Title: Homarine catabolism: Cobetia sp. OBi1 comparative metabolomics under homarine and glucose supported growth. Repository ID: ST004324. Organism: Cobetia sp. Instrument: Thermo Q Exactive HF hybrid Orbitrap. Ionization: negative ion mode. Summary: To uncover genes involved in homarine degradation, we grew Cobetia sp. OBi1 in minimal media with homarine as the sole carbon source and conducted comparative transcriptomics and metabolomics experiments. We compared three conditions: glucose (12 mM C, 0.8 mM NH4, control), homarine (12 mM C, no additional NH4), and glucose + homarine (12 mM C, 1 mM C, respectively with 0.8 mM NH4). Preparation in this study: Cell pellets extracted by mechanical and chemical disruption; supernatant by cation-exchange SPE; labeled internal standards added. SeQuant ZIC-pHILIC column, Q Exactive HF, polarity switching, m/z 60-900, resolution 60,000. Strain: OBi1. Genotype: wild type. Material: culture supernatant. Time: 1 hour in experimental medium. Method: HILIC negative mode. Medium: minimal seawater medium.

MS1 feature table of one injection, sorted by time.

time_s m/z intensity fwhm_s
320 96.056 1.1e5 10
320 177.078 9.8e4 4
320 67.029 9.2e4 11
320 117.055 9.0e4 34
320 136.040 8.3e4 16
320 79.956 8.2e4 38
321 401.013 1.3e5 13
321 422.995 1.3e5 19
321 87.019 8.3e4 5
322 373.968 3.1e5 24
322 61.001 1.6e5 7
323 438.102 1.6e5 20
323 459.066 1.4e5 14
323 97.040 1.1e5 24
323 168.050 7.5e4 11
323 215.129 7.4e4 13
324 203.002 1.0e5 22
324 411.091 8.9e4 25
325 62.984 7.8e4 12
326 221.984 1.6e5 25
327 61.998 1.5e5 5
328 284.981 6.0e4 8
328 202.006 1.5e5 6
328 93.018 1.1e5 13
328 149.060 8.4e4 40
328 184.984 8.3e4 18
328 117.928 6.6e4 5
328 227.057 6.0e4 17
329 92.050 2.7e5 132
329 100.039 9.8e4 53
329 190.002 9.6e4 8
329 215.083 6.7e4 22
330 241.218 8.3e4 17
330 340.204 8.0e4 18
330 474.287 6.4e4 22
331 109.941 2.5e5 34
331 61.998 1.7e5 8
331 292.192 9.3e4 37
331 61.027 8.2e4 70
332 122.975 2.0e5 109
332 184.002 8.3e4 8
332 68.024 6.7e4 5
333 130.040 2.2e5 9
333 157.051 1.1e5 8
333 91.039 1.1e5 25
333 193.050 1.0e5 32
333 281.249 9.3e4 73
333 129.055 6.0e4 6
335 119.034 1.2e5 25
335 71.013 8.1e4 39
336 239.095 1.1e5 24
336 61.036 7.8e4 12
336 124.039 6.6e4 14
337 61.002 1.6e5 12
337 258.045 1.3e5 19
337 227.997 9.1e4 41
337 135.035 8.0e4 42
338 227.172 9.6e4 9
338 200.987 6.0e4 8
338 95.068 7.0e4 16
339 91.029 5.0e5 5
339 212.018 1.1e5 27
340 248.080 2.7e5 174
340 123.970 1.5e5 14
341 61.998 1.4e5 6
342 117.018 1.1e5 28
343 105.045 4.7e5 4
343 123.056 4.6e5 4
343 68.013 4.5e5 5
343 111.055 4.4e5 4
343 148.051 4.3e5 4
343 133.051 4.0e5 4
343 131.036 3.8e5 6
343 147.067 3.7e5 5
343 82.029 3.7e5 4
343 124.051 3.5e5 4
343 130.040 3.5e5 4
343 150.067 3.5e5 4
343 134.035 3.5e5 4
343 157.051 3.2e5 4
343 95.024 3.1e5 4
343 177.078 3.0e5 4
343 138.067 2.9e5 4
343 186.078 2.8e5 8
343 159.067 2.8e5 7
343 122.035 2.8e5 6
343 134.072 2.8e5 6
343 96.056 2.7e5 8
343 175.062 2.4e5 7
343 173.083 2.4e5 7
343 189.078 2.3e5 6
343 107.024 2.3e5 4
343 172.062 2.1e5 6
343 67.029 2.0e5 6
343 198.079 1.9e5 6
343 162.067 1.5e5 9
343 188.093 1.2e5 13
344 137.035 1.1e5 40
344 174.954 9.0e4 26
345 61.017 1.1e5 10
345 63.961 5.8e4 9
346 241.218 8.4e4 9
347 248.582 7.3e4 10
348 214.081 5.0e5 14
348 114.935 2.0e5 28
348 184.002 1.0e5 21
348 258.922 9.8e4 34
348 87.019 9.8e4 14
348 272.884 7.3e4 16
349 297.154 2.4e5 135
349 65.997 1.5e5 8
349 340.204 7.1e4 7
349 200.997 5.8e4 10
349 124.040 5.5e4 11
351 161.045 2.6e5 4
351 136.948 1.6e5 35
351 135.035 7.7e4 8
351 117.928 6.3e4 17
351 123.901 5.5e4 8
352 163.062 2.4e5 5
352 146.965 1.1e5 28
353 214.080 4.7e5 63
353 313.932 2.6e5 35
353 61.998 1.5e5 9
353 336.899 1.0e5 18
353 135.019 6.6e4 14
354 114.935 1.7e5 18
354 168.050 9.2e4 29
354 62.984 6.1e4 6
355 117.091 7.9e4 28
355 296.902 7.0e4 8
355 238.128 5.7e4 9
355 123.950 5.6e4 22
356 143.107 2.1e5 125
356 189.030 8.5e4 23
356 215.083 5.2e4 9
357 310.903 6.9e4 8
358 203.489 9.6e4 7
358 110.024 6.6e4 7
359 92.024 4.0e5 4
359 136.051 2.8e5 4
359 61.001 2.7e5 8
359 67.029 1.5e5 18
359 227.168 1.0e5 13
359 121.040 8.5e4 12
359 80.011 8.3e4 33
360 194.940 9.7e4 36
360 74.024 8.4e4 19
360 96.008 7.3e4 19
361 214.018 4.7e5 23
361 85.028 2.9e5 165
362 115.003 6.8e4 47
362 143.071 6.0e4 5
364 227.170 1.0e5 18
365 130.040 2.9e5 5
365 121.051 2.8e5 6
365 133.051 2.0e5 7
365 144.056 1.4e5 5
365 272.884 7.0e4 11
366 61.017 1.3e5 13
366 146.024 1.1e5 72
366 111.019 1.0e5 37
366 241.073 7.8e4 11
366 124.990 6.8e4 15
367 164.035 1.2e5 42
367 340.204 8.5e4 9
367 62.984 7.2e4 8
367 99.008 5.6e4 9
368 149.060 6.6e4 10
368 129.030 5.9e4 7
370 221.155 1.1e5 30
370 80.011 9.8e4 6
370 117.018 9.3e4 20
370 241.218 7.2e4 12
371 139.937 3.8e5 44
371 114.935 1.3e5 6
371 174.995 9.4e4 13
371 232.925 9.1e4 8
371 136.941 9.0e4 35
372 138.940 1.5e5 44
372 424.935 1.4e5 22
372 200.997 7.9e4 15
372 238.128 7.6e4 6
372 265.158 7.4e4 14
373 92.024 4.5e5 6
373 210.060 4.3e5 28
373 174.987 4.2e5 22
373 145.051 4.2e5 7
373 105.045 3.4e5 6
373 136.051 3.0e5 6
373 148.051 2.6e5 6
373 150.067 2.4e5 7
373 124.051 2.3e5 15
373 118.040 2.2e5 12
373 138.066 1.7e5 14
373 194.973 1.3e5 20
373 124.043 5.8e4 9
373 120.056 4.2e5 12
373 152.986 3.5e5 18
373 130.040 3.3e5 11
373 157.051 1.7e5 11
373 144.056 1.3e5 9
373 175.062 1.3e5 8
373 215.083 6.7e4 10
373 257.240 6.5e4 12
374 173.990 1.0e5 19
374 158.016 6.7e4 6
375 131.036 2.6e5 7
375 337.331 1.0e5 79
375 79.956 9.4e4 31
375 152.035 7.7e4 14
376 129.091 1.3e5 32
376 198.079 9.8e4 8
376 292.192 9.1e4 15
376 93.019 8.6e4 5
376 119.061 8.5e4 7
377 114.935 1.2e5 7
377 281.249 9.4e4 14
378 237.125 4.5e5 198
378 157.011 1.4e5 20
378 103.039 1.2e5 34
378 340.204 6.8e4 8
378 129.055 6.4e4 10
379 107.043 2.2e5 14
379 346.957 2.0e5 20
379 122.035 1.7e5 8
379 162.067 1.5e5 13
379 177.078 1.3e5 9
379 108.056 1.3e5 15
379 188.035 1.1e5 30
380 61.001 2.8e5 16
381 121.051 3.0e5 6
381 110.035 2.9e5 6
381 133.051 2.7e5 6
381 163.062 2.6e5 6
381 171.067 2.2e5 12
381 95.024 2.1e5 6
381 65.997 2.1e5 5
381 137.024 2.0e5 20
381 147.067 1.8e5 11
381 61.998 1.8e5 6
381 107.024 1.8e5 10
381 99.019 1.7e5 18
381 134.072 1.6e5 10
381 173.083 1.5e5 9
381 161.083 1.4e5 6
381 411.091 1.3e5 17
381 137.035 1.0e5 31
381 272.884 6.1e4 6
382 227.165 1.2e5 47
382 258.922 8.8e4 25
382 61.036 7.2e4 29
383 141.000 4.0e5 60
383 128.034 3.5e5 22
383 211.278 1.6e5 20
383 117.018 1.3e5 30
383 138.943 1.1e5 33
384 212.876 1.6e5 28
384 115.003 8.7e4 27
384 114.935 1.6e5 9
384 227.058 8.9e4 38
385 227.997 6.8e4 12
386 206.163 1.3e5 163
387 265.158 7.6e4 21
387 215.083 7.4e4 6
388 117.091 1.0e5 21
388 116.934 8.0e4 12
388 238.128 7.7e4 9
389 123.954 6.1e4 10
390 92.024 4.1e5 6
390 68.013 3.7e5 6
390 120.056 3.4e5 9
390 82.029 3.3e5 6
390 81.045 3.3e5 8
390 121.051 3.0e5 10
390 111.055 3.0e5 6
390 163.062 2.7e5 10
390 123.055 2.6e5 13
390 110.035 2.5e5 6
390 115.076 2.3e5 141
390 65.997 2.3e5 6
390 122.035 2.1e5 7
390 67.029 1.9e5 6
390 66.009 1.8e5 9
390 189.078 1.6e5 6
390 121.040 1.3e5 6
390 173.083 1.3e5 11
390 108.019 1.3e5 6
390 162.067 1.2e5 8
390 125.035 1.2e5 6
390 72.992 1.1e5 58
390 129.055 9.1e4 19
390 146.072 8.0e4 6
390 152.035 7.1e4 18
390 161.045 6.6e4 13
390 239.095 5.8e4 5
391 293.177 2.0e5 140
391 146.024 9.9e4 64
392 96.056 1.3e5 9
392 97.040 1.2e5 11
393 107.043 3.0e5 8
393 137.986 2.8e5 27
393 131.036 2.5e5 10
393 157.051 1.8e5 12
393 186.078 1.8e5 8
393 489.035 1.4e5 17
393 190.002 9.2e4 22
393 283.630 9.0e4 51
393 227.058 8.1e4 20
394 310.903 1.2e5 21
394 221.154 8.8e4 6
394 117.928 6.5e4 10
394 340.204 5.6e4 7
395 87.044 2.5e5 211
395 281.249 7.8e4 24
396 94.029 4.6e5 25
396 171.067 3.1e5 9
396 64.000 1.4e5 69
396 412.059 1.1e5 15
396 138.019 4.1e5 24
396 144.066 1.5e5 28
396 239.095 1.0e5 29
397 169.098 1.1e5 192
397 189.983 8.3e4 8
398 114.935 1.2e5 11
398 194.012 9.5e4 11
398 336.899 7.3e4 8
398 215.082 6.3e4 7
400 149.060 6.4e4 12
401 63.961 7.2e4 7
401 292.192 7.1e4 6
402 111.936 1.7e5 76
402 337.331 1.0e5 17
403 135.035 8.3e4 119
403 79.956 6.4e4 7
403 221.155 5.0e4 6
404 61.027 8.3e4 25
405 136.948 2.3e5 120
405 123.956 5.6e4 5
406 410.838 1.4e5 6
407 136.051 3.4e5 7
408 169.849 7.6e4 6
408 332.860 4.2e5 19
408 121.051 3.8e5 7
408 96.056 1.6e5 12
409 139.937 3.9e5 111
409 140.918 3.7e5 19
409 331.862 7.4e4 18
410 131.036 4.7e5 10
410 118.040 4.3e5 8
410 148.051 4.3e5 6
410 171.067 4.3e5 6
410 134.035 4.2e5 4
410 133.051 3.9e5 8
410 163.062 3.9e5 13
410 159.067 3.8e5 9
410 123.055 3.4e5 8
410 150.067 3.4e5 8
410 186.078 3.4e5 13
410 110.035 3.1e5 7
410 189.078 2.7e5 8
410 107.024 2.6e5 12
410 147.067 2.5e5 17
410 124.051 1.7e5 7
410 93.008 1.6e5 9
410 190.073 1.4e5 9
410 111.019 1.3e5 26
410 165.078 1.2e5 9
411 142.917 4.0e5 17
411 114.935 1.1e5 11
412 227.997 8.3e4 18
412 258.922 5.4e4 8
413 92.024 4.5e5 9
413 65.013 4.1e5 8
413 330.862 4.0e5 20
413 68.013 3.8e5 12
413 82.029 3.1e5 6
413 65.997 2.8e5 7
413 111.055 2.7e5 13
413 66.009 2.3e5 5
413 125.035 1.2e5 7
413 134.072 1.2e5 10
413 253.884 1.1e5 18
413 255.882 1.1e5 17
413 80.011 1.0e5 105
413 116.934 6.9e4 13
413 129.055 6.0e4 8
414 67.029 1.5e5 14
414 301.684 8.0e4 14
415 303.682 7.3e4 15
416 124.051 2.4e5 4
416 61.017 1.4e5 38
416 136.942 1.1e5 135
416 74.024 1.1e5 18
416 169.849 7.0e4 5
418 61.115 2.2e5 32
419 115.003 7.4e4 12
419 172.991 6.7e4 8
419 89.023 1.8e5 30
419 215.083 9.4e4 5
